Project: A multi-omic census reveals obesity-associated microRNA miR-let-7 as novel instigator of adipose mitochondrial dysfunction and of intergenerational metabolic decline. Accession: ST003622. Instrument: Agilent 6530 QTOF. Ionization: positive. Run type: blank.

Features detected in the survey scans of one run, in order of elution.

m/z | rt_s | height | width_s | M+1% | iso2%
504.271 | 271 | 8.5e2 | 3 | - | -
724.394 | 271 | 8.3e2 | 2 | - | -
261.131 | 271 | 7.4e2 | 3 | - | -
424.218 | 271 | 1.1e3 | 1 | - | -
89.008 | 271 | 9.1e2 | 22 | - | -
268.118 | 271 | 8.6e2 | 2 | - | -
247.942 | 271 | 8.0e2 | 3 | - | -
171.102 | 271 | 1.4e3 | 2 | - | -
474.256 | 271 | 9.4e2 | 4 | - | -
256.155 | 272 | 2.0e3 | 1 | - | -
169.122 | 272 | 1.0e3 | 10 | - | -
197.998 | 272 | 7.7e2 | 12 | - | -
539.267 | 272 | 3.5e3 | 2 | - | -
232.095 | 272 | 2.9e3 | 2 | - | -
151.035 | 272 | 1.1e3 | 10 | - | -
152.023 | 272 | 8.0e2 | 5 | - | -
372.223 | 272 | 2.2e3 | 3 | - | -
212.122 | 272 | 1.5e3 | 3 | - | -
199.096 | 272 | 1.3e3 | 9 | - | -
159.968 | 272 | 1.2e3 | 4 | - | -
547.334 | 272 | 7.6e2 | 2 | - | -
569.314 | 273 | 2.9e3 | 2 | - | -
475.327 | 273 | 1.3e3 | 2 | - | -
106.086 | 273 | 3.4e3 | 19 | - | -
216.137 | 273 | 2.3e3 | 2 | - | -
167.013 | 273 | 2.2e3 | 8 | - | -
457.222 | 273 | 2.1e3 | 2 | - | -
159.971 | 273 | 9.7e2 | 4 | - | -
476.313 | 273 | 8.0e2 | 2 | - | -
453.343 | 273 | 9.3e2 | 2 | - | -
151.100 | 273 | 8.2e2 | 4 | - | -
170.116 | 274 | 2.8e3 | 4 | - | -
188.127 | 274 | 2.6e3 | 3 | - | -
190.086 | 274 | 2.1e3 | 2 | - | -
145.031 | 274 | 1.5e3 | 4 | - | -
200.994 | 274 | 8.3e2 | 5 | - | -
170.119 | 274 | 3.2e3 | 3 | - | -
271.119 | 274 | 2.0e3 | 2 | - | -
136.052 | 274 | 1.9e3 | 3 | - | -
156.043 | 274 | 1.3e3 | 4 | - | -
325.167 | 274 | 9.2e2 | 6 | - | -
184.985 | 274 | 8.4e2 | 3 | - | -
398.204 | 274 | 8.1e2 | 2 | - | -
231.123 | 275 | 2.1e3 | 2 | - | -
347.186 | 275 | 1.6e3 | 2 | - | -
314.992 | 275 | 7.6e2 | 2 | - | -
476.757 | 275 | 2.9e3 | 2 | 36 | -
282.043 | 275 | 1.3e3 | 2 | - | -
583.295 | 275 | 1.3e3 | 2 | - | -
290.028 | 275 | 1.3e3 | 2 | - | -
383.015 | 275 | 1.0e3 | 3 | - | -
362.994 | 275 | 9.5e2 | 4 | - | -
115.080 | 275 | 8.6e2 | 2 | - | -
831.151 | 275 | 3.1e3 | 1 | 44 | -
841.106 | 275 | 3.0e3 | 2 | 37 | -
569.092 | 275 | 3.0e3 | 2 | - | -
549.098 | 275 | 2.6e3 | 2 | - | -
171.524 | 275 | 2.6e3 | 2 | 30 | -
151.015 | 275 | 2.5e3 | 2 | - | -
613.339 | 275 | 2.5e3 | 2 | 34 | -
342.041 | 275 | 2.0e3 | 3 | - | -
307.030 | 275 | 1.8e3 | 4 | - | -
863.086 | 275 | 1.5e3 | 2 | 49 | -
825.133 | 275 | 1.4e3 | 1 | - | -
811.148 | 275 | 1.2e3 | 1 | - | -
895.031 | 275 | 1.0e3 | 1 | - | -
548.291 | 275 | 9.4e2 | 2 | - | -
376.023 | 275 | 8.2e2 | 3 | - | -
578.047 | 275 | 7.7e2 | 2 | - | -
159.000 | 276 | 3.0e3 | 2 | - | -
333.032 | 276 | 2.8e3 | 3 | - | -
307.033 | 276 | 2.2e3 | 3 | - | -
42.035 | 276 | 1.4e3 | 3 | - | -
601.027 | 276 | 9.1e2 | 2 | - | -
124.998 | 276 | 8.3e2 | 3 | - | -
149.984 | 276 | 8.2e2 | 2 | - | -
326.071 | 276 | 7.5e2 | 4 | - | -
183.100 | 276 | 1.8e3 | 5 | - | -
224.128 | 276 | 1.2e3 | 13 | - | -
716.123 | 276 | 1.2e3 | 32 | - | -
194.135 | 277 | 2.0e3 | 4 | - | -
144.036 | 277 | 1.2e3 | 13 | - | -
242.078 | 277 | 8.7e2 | 2 | - | -
302.174 | 277 | 8.1e2 | 2 | - | -
109.945 | 277 | 7.8e2 | 3 | - | -
416.248 | 277 | 1.6e3 | 3 | - | -
136.053 | 277 | 2.3e3 | 9 | - | -
269.171 | 277 | 2.3e3 | 2 | - | -
498.769 | 277 | 1.3e3 | 3 | - | -
207.987 | 277 | 8.8e2 | 3 | - | -
199.030 | 277 | 8.5e2 | 10 | - | -
199.095 | 278 | 1.3e3 | 7 | - | -
253.135 | 278 | 1.1e3 | 2 | - | -
72.938 | 278 | 8.1e2 | 5 | - | -
622.362 | 278 | 3.3e3 | 2 | 24 | -
453.340 | 278 | 2.4e3 | 2 | - | -
335.223 | 278 | 1.4e3 | 2 | - | -
59.061 | 278 | 1.1e3 | 15 | - | -
337.701 | 278 | 1.1e3 | 2 | 54 | -
657.361 | 278 | 1.1e3 | 2 | - | -
627.316 | 278 | 9.4e2 | 2 | - | -
177.112 | 278 | 8.3e2 | 2 | - | -
295.116 | 278 | 2.3e3 | 1 | - | -
351.122 | 278 | 1.0e3 | 2 | - | -
290.161 | 278 | 9.8e2 | 2 | - | -
184.987 | 278 | 9.5e2 | 3 | - | -
475.320 | 279 | 1.5e3 | 3 | - | -
138.135 | 279 | 1.1e3 | 3 | - | -
100.157 | 279 | 1.5e3 | 11 | - | -
145.031 | 279 | 1.5e3 | 2 | - | -
130.045 | 279 | 1.3e3 | 7 | - | -
446.290 | 279 | 8.8e2 | 2 | - | -
180.991 | 279 | 7.6e2 | 4 | - | -
326.159 | 279 | 1.9e3 | 5 | - | -
361.175 | 279 | 1.5e3 | 4 | - | -
151.101 | 279 | 9.4e2 | 3 | - | -
108.962 | 279 | 8.6e2 | 11 | - | -
179.991 | 280 | 2.0e3 | 9 | - | -
300.187 | 280 | 9.5e2 | 3 | - | -
142.964 | 280 | 9.1e2 | 4 | - | -
152.025 | 280 | 7.6e2 | 7 | - | -
173.077 | 280 | 1.2e3 | 5 | - | -
139.964 | 280 | 1.1e3 | 16 | - | -
140.964 | 280 | 8.7e2 | 5 | - | -
109.074 | 280 | 8.0e2 | 3 | - | -
696.436 | 280 | 2.9e3 | 2 | 38 | -
245.015 | 280 | 2.7e3 | 7 | - | -
359.715 | 280 | 1.9e3 | 2 | 39 | -
190.034 | 280 | 1.4e3 | 2 | - | -
230.042 | 280 | 1.2e3 | 5 | - | -
357.236 | 281 | 3.6e3 | 2 | - | -
666.391 | 281 | 2.0e3 | 2 | - | -
154.967 | 281 | 1.6e3 | 11 | - | -
419.315 | 281 | 1.2e3 | 16 | - | -
143.997 | 281 | 8.2e2 | 6 | - | -
460.276 | 281 | 7.5e2 | 2 | - | -
207.059 | 281 | 2.2e3 | 10 | - | -
317.144 | 281 | 7.8e2 | 3 | - | -
198.127 | 281 | 2.0e3 | 2 | - | -
149.987 | 281 | 1.3e3 | 9 | - | -
151.033 | 281 | 1.3e3 | 8 | - | -
279.153 | 281 | 1.2e3 | 4 | - | -
279.158 | 282 | 1.2e3 | 3 | - | -
308.148 | 282 | 9.1e2 | 1 | - | -
352.165 | 282 | 1.7e3 | 2 | - | -
140.961 | 282 | 1.1e3 | 19 | - | -
154.970 | 282 | 1.0e3 | 3 | - | -
109.943 | 282 | 8.2e2 | 2 | - | -
320.186 | 282 | 8.9e2 | 3 | - | -
379.250 | 283 | 2.7e3 | 2 | 26 | -
322.166 | 283 | 1.8e3 | 2 | - | -
382.222 | 283 | 1.4e3 | 2 | - | -
740.458 | 283 | 1.1e3 | 1 | - | -
217.104 | 283 | 1.0e3 | 10 | - | -
91.506 | 283 | 1.0e3 | 18 | - | -
167.012 | 283 | 2.1e3 | 4 | - | -
381.727 | 283 | 7.5e2 | 1 | - | -
109.100 | 283 | 2.8e3 | 5 | - | -
190.031 | 283 | 1.4e3 | 3 | - | -
195.993 | 283 | 1.3e3 | 11 | - | -
364.220 | 283 | 9.5e2 | 3 | - | -
274.179 | 284 | 1.7e3 | 2 | - | -
270.042 | 284 | 2.4e3 | 2 | - | -
157.087 | 284 | 1.8e3 | 2 | - | -
144.037 | 284 | 1.2e3 | 11 | - | -
944.994 | 284 | 9.6e2 | 14 | - | -
351.121 | 285 | 3.5e3 | 2 | - | -
194.127 | 285 | 1.7e3 | 6 | - | -
184.985 | 285 | 9.2e2 | 3 | - | -
401.262 | 285 | 2.0e3 | 2 | - | -
132.003 | 285 | 8.4e2 | 4 | - | -
373.102 | 285 | 3.4e3 | 2 | - | -
182.190 | 285 | 3.1e3 | 2 | - | -
694.137 | 285 | 1.6e3 | 5 | 63 | -
716.125 | 285 | 1.4e3 | 13 | 64 | -
123.059 | 285 | 1.1e3 | 3 | - | -
439.174 | 286 | 2.7e3 | 2 | 30 | -
462.162 | 286 | 9.4e2 | 2 | - | -
602.235 | 286 | 1.2e3 | 2 | - | -
433.123 | 286 | 9.1e2 | 2 | - | -
199.027 | 286 | 8.5e2 | 5 | - | -
1027.105 | 286 | 3.5e3 | 3 | 52 | 29
972.189 | 286 | 3.1e3 | 2 | - | -
979.195 | 286 | 3.0e3 | 2 | 54 | 33
319.075 | 286 | 2.2e3 | 2 | 35 | -
666.103 | 286 | 2.2e3 | 3 | - | -
963.222 | 286 | 2.1e3 | 2 | - | -
165.035 | 286 | 1.8e3 | 4 | 34 | -
665.104 | 286 | 1.7e3 | 2 | - | -
708.103 | 286 | 1.6e3 | 2 | - | -
182.011 | 286 | 1.6e3 | 2 | - | -
105.045 | 286 | 1.6e3 | 2 | - | -
169.026 | 286 | 1.5e3 | 3 | - | -
103.054 | 286 | 1.4e3 | 3 | - | -
994.169 | 286 | 1.2e3 | 2 | - | -
365.148 | 286 | 1.2e3 | 2 | - | -
1018.153 | 286 | 1.1e3 | 2 | 45 | -
472.120 | 286 | 1.1e3 | 2 | 79 | -
119.052 | 286 | 9.3e2 | 4 | - | -
1002.180 | 286 | 8.0e2 | 2 | 101 | -
